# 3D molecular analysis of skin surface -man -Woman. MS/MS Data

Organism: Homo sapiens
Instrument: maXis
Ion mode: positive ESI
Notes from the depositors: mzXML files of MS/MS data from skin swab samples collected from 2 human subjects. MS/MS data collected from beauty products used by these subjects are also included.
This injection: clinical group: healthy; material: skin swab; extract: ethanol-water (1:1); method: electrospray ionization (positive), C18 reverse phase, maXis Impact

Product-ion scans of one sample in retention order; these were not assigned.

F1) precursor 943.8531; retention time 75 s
614.461 999
562.912 916
726.734 666
786.596 566
837.519 566
361.165 500
714.708 449
801.653 449
808.615 366
453.804 333
726.884 300
753.930 300
822.093 300
939.747 283

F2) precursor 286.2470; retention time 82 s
225.225 999
169.957 944
271.200 869
225.013 832
208.898 814
101.058 796
103.077 796
194.002 796
149.097 758
269.139 703
188.173 685
226.050 685
250.068 685
253.193 666
145.122 647
262.998 647
284.289 647
210.197 629
191.970 592
278.291 463
173.792 444
230.216 444
137.068 407

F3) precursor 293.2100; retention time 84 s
160.137 999
273.217 964
291.232 740
139.047 568
142.123 551
291.089 471
161.140 419
136.078 361
219.174 345
195.983 304
124.048 258
290.886 258
235.048 252
185.201 247
121.034 241
196.011 241
233.866 241
260.159 241
143.125 230
274.226 230
192.022 224
267.138 218
248.780 195
218.050 184
234.944 178
220.969 166

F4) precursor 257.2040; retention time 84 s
203.185 999
116.073 898
235.008 857
236.937 857
109.000 836
139.111 816
213.223 816
189.176 795
239.160 734
237.986 449
197.865 367
84.023 326

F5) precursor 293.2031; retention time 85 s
160.136 999
273.219 317
124.048 169
291.236 131
140.113 123
147.059 123
181.129 123
200.063 113
235.076 113
181.054 108
251.127 103
123.048 98
180.870 96
227.951 91
232.960 91
140.995 78
178.881 75
139.048 70
246.734 70
115.057 23

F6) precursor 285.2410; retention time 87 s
265.256 999
239.018 977
103.078 876
269.149 644
131.141 633
223.151 621
104.083 610
243.125 588
121.104 566
173.155 566
111.083 555
169.169 555
181.169 533
283.149 533
168.149 521
223.103 521
107.087 510
283.192 510
163.154 500
240.991 500
149.017 488
247.234 488
267.190 488
134.976 466
150.139 466
193.995 466
221.034 466
123.119 455
139.113 455
187.173 455
196.050 455
181.194 444
191.185 444
215.028 444
153.128 433
109.100 422

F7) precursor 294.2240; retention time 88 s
160.136 999
158.025 294
161.137 285
144.129 270
251.082 251
144.935 217
98.100 203
234.965 188
166.088 164
247.109 135
158.995 58

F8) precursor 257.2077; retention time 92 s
177.087 999
164.152 980
197.124 924
255.103 924
109.102 905
136.047 848
218.956 848
239.138 848
220.215 810
237.250 810
134.933 773
111.119 754
239.231 735
97.101 697
167.880 641
148.947 622
241.242 622
185.925 584
137.137 565
213.927 565

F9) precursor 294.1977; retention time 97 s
160.136 999
162.147 485
239.246 485
96.082 476
117.917 466
255.309 466
139.041 438
161.135 429
139.067 420
289.973 420
188.004 411
271.127 392
274.216 392
266.069 383
120.088 364
292.092 308
167.805 271
142.122 187
156.155 177
279.235 177
153.868 159
233.036 159
157.169 112

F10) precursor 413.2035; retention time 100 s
411.343 999
324.223 416
245.096 360
355.211 360
271.147 320
270.037 304
276.280 304
145.105 280
353.249 280
271.019 264
411.154 216
390.353 192
403.667 96

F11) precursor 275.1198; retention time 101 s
257.149 999
111.085 541
147.077 515
258.158 452
128.958 337
129.069 326
239.137 300
130.057 294
219.145 284
101.072 279
183.179 268
257.247 252
273.071 252
122.022 242
189.995 237
112.089 231
256.232 231
217.102 226
229.990 226
193.119 221
185.001 216
219.080 210
114.986 200
205.099 174
240.123 174
273.215 168
242.911 142
255.141 142
232.143 131
172.982 126
231.907 79
194.121 63

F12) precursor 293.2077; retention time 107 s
160.136 999
273.217 364
189.026 299
161.141 247
139.047 243
177.938 243
251.114 229
121.048 224
188.990 224
170.014 215
205.995 205
207.059 205
140.114 196
173.087 196
233.884 191
273.077 191
169.056 187
146.114 177
166.050 177
142.126 168
235.039 163
130.056 159
120.084 149
222.086 131
260.789 131
166.080 93
106.039 89

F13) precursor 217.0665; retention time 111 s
144.079 999
174.993 792
199.051 792
193.000 672
183.106 637
176.941 534

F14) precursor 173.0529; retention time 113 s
137.098 999
152.969 999
155.115 941
156.001 845
114.094 826
125.959 807
153.094 769
171.067 692
158.118 653
158.003 634
130.011 615
171.093 615
113.975 596
135.102 596
170.890 596
156.984 576
169.903 327
134.977 192

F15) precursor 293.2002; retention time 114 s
160.135 999
161.138 295
139.041 244
167.087 171
140.118 161
291.083 155
232.019 152
274.227 152
120.087 149
257.965 143
159.925 134
278.106 131
123.048 116
158.123 113
134.123 110
140.035 110
141.109 107
235.060 100
278.218 100
241.128 97
291.148 97
132.066 91
142.130 91
122.099 88
273.222 79
161.067 55
285.048 37

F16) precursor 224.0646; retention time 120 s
183.031 999
113.969 981
149.025 925
198.104 906
222.154 888
182.988 870
141.954 814
204.109 777
132.006 740
209.114 684
219.072 574
209.008 407
198.157 296
164.181 240

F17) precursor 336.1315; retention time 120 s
294.745 999
286.151 874
251.998 859
297.954 749
263.169 624
227.096 593
279.891 578
222.929 468
196.223 453
105.101 406
245.290 343
244.991 328
331.150 328
175.969 312
288.959 281
175.212 94

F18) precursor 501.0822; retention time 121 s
154.098 999
323.224 826
176.987 807
458.088 807
206.052 788
471.097 711
341.919 672
320.201 596
275.064 557
306.998 519
298.044 442
341.232 423
315.352 346
424.218 269
122.064 115

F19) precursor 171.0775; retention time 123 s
169.052 999
104.045 732
169.090 605
130.966 478
109.979 380

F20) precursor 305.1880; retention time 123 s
285.273 999
268.021 508
176.048 500
271.059 455
259.063 419
244.991 410
199.074 401
137.063 366
188.922 366
166.874 357
287.148 357
106.089 348
286.286 339
280.814 285
295.199 285
261.008 277
210.062 196
247.060 187
273.108 152
271.928 116
251.853 54

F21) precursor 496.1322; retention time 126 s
185.080 999
442.205 414
419.436 400
204.951 392
190.086 363
125.062 348
410.111 340
153.055 326
346.149 326
181.055 311
409.007 303
457.092 296
209.077 289
408.155 274
110.077 266
235.946 266
273.907 259
365.004 259
317.125 252
416.008 252
273.075 244
433.018 244
180.036 229
466.990 207
210.082 200
460.024 192
451.147 185
483.225 170

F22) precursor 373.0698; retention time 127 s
345.698 999
371.246 939
159.895 879
322.063 799
353.006 799
120.080 640
327.114 640
356.962 520
207.128 440
370.342 380
296.164 120

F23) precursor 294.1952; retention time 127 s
160.136 999
137.138 288
142.125 170
127.110 164
238.081 157
122.836 154
179.049 154
222.074 154
98.104 151
100.077 148
136.075 148
140.045 142
161.135 136
185.088 133
189.045 130
264.090 124
93.875 121
96.082 112
127.161 112
147.102 112
190.092 109
135.176 100
248.052 94
177.005 91
166.055 85
244.878 76
141.173 73
98.124 67
99.048 36
131.064 30

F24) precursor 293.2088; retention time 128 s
160.135 999
129.003 206
207.070 198
136.076 191
140.113 183
97.072 179
235.054 168
158.120 164
159.840 160
291.083 160
231.138 156
273.220 156
206.081 145
242.871 141
247.057 137
274.220 137
149.102 126
161.135 122
208.071 111
187.931 103

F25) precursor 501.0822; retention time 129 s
441.302 999
427.384 685
370.671 671
369.117 656
400.910 656
193.050 628
470.113 628
413.276 614
351.169 585
355.103 585
451.092 585
487.939 556
370.962 542
443.294 528
453.118 528
167.075 514
433.171 514
275.741 500
344.201 500
137.065 485
372.032 471
303.115 442
312.042 428
427.092 400
489.219 400
471.810 385
147.982 371
393.024 371
224.960 342
369.025 342
439.093 342
442.230 342
393.308 328
459.947 328
458.220 257
496.885 143

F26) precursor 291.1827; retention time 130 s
160.132 999
273.215 247
274.225 247
158.118 237
222.959 232
289.081 232
161.141 227
275.074 227
102.091 212
268.047 197
289.207 197
253.263 192
145.106 187
214.052 187
262.911 187
247.060 172
126.935 161
244.001 131
251.291 116
275.018 101
255.119 81

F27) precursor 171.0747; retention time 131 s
110.016 999
152.040 999
111.065 930
151.034 930
112.017 913
163.206 844
111.008 792
150.008 775
155.085 775
151.966 723
112.954 706
142.985 689
110.978 637
169.053 637
150.965 482
132.004 396
169.126 207

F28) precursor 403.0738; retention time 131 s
343.116 999
276.118 362
401.137 354
225.053 338
371.073 322
203.092 314
243.060 298
355.047 274
338.140 250
315.090 210
347.209 201
383.095 185
311.091 129
257.116 113

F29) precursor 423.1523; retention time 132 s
420.133 999
332.067 863
149.025 848
362.915 772
377.078 711
383.052 696
359.033 651
386.925 651
223.092 621
391.105 621
420.301 621
299.175 590
406.929 590
240.060 575
176.992 560
402.206 545
361.075 530
339.070 500
421.027 500
360.221 485
331.219 469
380.210 469
317.976 318
303.847 242
393.044 227

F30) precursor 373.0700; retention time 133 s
326.848 999
130.047 957
267.266 915
303.022 874
327.193 770
371.365 728
353.070 707
161.097 687
351.225 562

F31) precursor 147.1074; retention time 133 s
129.118 999
120.115 495
132.070 495
130.008 468
112.958 432
134.965 432
113.965 405
144.962 387
111.107 378
126.993 369
107.048 351
128.020 351
99.044 324
104.071 225

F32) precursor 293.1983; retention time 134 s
160.135 999
273.221 553
265.029 401
267.061 322
222.000 316
130.125 310
254.100 310
143.125 288
142.122 282
161.155 276
283.119 271
236.004 260
273.121 260
234.954 254
291.226 254
146.107 248
168.133 248
291.134 243
174.999 231
198.247 231
98.098 220
92.062 214
179.055 214
235.097 214
234.122 209
235.042 209
102.093 198
217.135 192
274.244 192
283.052 181
274.217 175
274.223 169
171.002 158
274.237 152
270.814 135
133.971 130

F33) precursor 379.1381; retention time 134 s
137.077 999
323.346 999
336.955 999
319.184 960
198.109 862
295.192 862
269.979 823
316.955 823
284.856 803
363.143 803
153.057 764
220.895 764
250.087 764
227.198 706
318.065 627
357.199 607
303.112 588
318.224 568
337.189 274
169.874 118
200.007 118
324.987 118
359.380 118

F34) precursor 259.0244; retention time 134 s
257.252 999
257.101 558
138.067 540
132.105 477
137.084 459
181.156 459
206.044 432
257.144 423
168.981 405
156.138 387
165.092 378
201.180 378
125.099 369
242.961 360
181.057 315
198.104 297
225.145 288
213.229 270
174.013 225
207.884 207

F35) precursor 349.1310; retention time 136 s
185.085 999
154.063 276
126.062 264
259.061 214
140.005 166
138.033 154
133.069 151
186.087 138
89.061 132
116.965 132
193.969 132
248.008 122
329.089 116
125.065 113
192.851 113
153.055 110
260.089 110
287.077 107
124.994 101
269.910 97
211.070 88
226.087 79
220.955 69
124.048 63

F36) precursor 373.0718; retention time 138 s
345.124 999
359.327 890
242.976 847
250.985 847
312.260 804
327.975 804
219.063 782
357.202 782
354.099 760
287.108 739
335.714 739
333.868 695
242.186 673
347.064 586
313.175 565
90.991 521
145.103 304
332.346 217
337.141 130

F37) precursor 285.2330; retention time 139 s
163.142 999
154.951 898
197.832 825
224.104 810
193.998 796
267.064 782
225.133 738
265.250 724
283.149 724
93.899 709
241.991 695
185.080 680
266.758 680
137.128 651
153.136 651
265.217 622
275.012 622
110.073 594
131.007 594
167.106 594
283.267 594
130.961 565
247.241 565
224.948 550
225.187 535
107.956 521
241.855 506
243.128 506
179.887 477
192.004 477
178.951 463
130.086 449

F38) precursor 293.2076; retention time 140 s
123.048 999
160.135 999
277.214 663
142.130 633
102.099 583
229.086 564
215.055 554
291.236 504
151.070 485
264.051 485
245.090 475
291.175 475
158.118 465
291.215 455
225.166 435
229.206 435
148.998 425
98.096 415
112.114 415
160.099 395
139.041 376
140.107 376
274.781 376
100.049 346
159.812 346
274.069 346
161.140 336
272.927 336
291.229 336
275.094 316
231.057 287
273.216 257
203.019 227
275.976 208
293.209 129

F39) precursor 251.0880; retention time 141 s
251.089 999
213.061 739
249.116 713
145.072 584
159.005 571
109.102 558
247.160 558
206.132 532
191.984 519
193.972 467
207.099 467
179.097 441
193.086 428
235.180 415
233.869 402
137.063 389
131.862 376
220.056 376
118.043 350
169.066 324
215.076 324
197.936 78
226.165 78

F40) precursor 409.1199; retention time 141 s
101.061 999
256.068 979
225.100 959
285.946 939
316.937 939
407.198 919
249.041 899
402.674 899
376.240 859
331.042 739
349.720 739
348.259 719
367.136 719
370.940 699
265.152 679
386.159 659
359.108 619
303.226 599
348.973 599
320.208 520
407.102 440
191.095 380
387.082 340
200.007 320
352.943 260
252.960 220
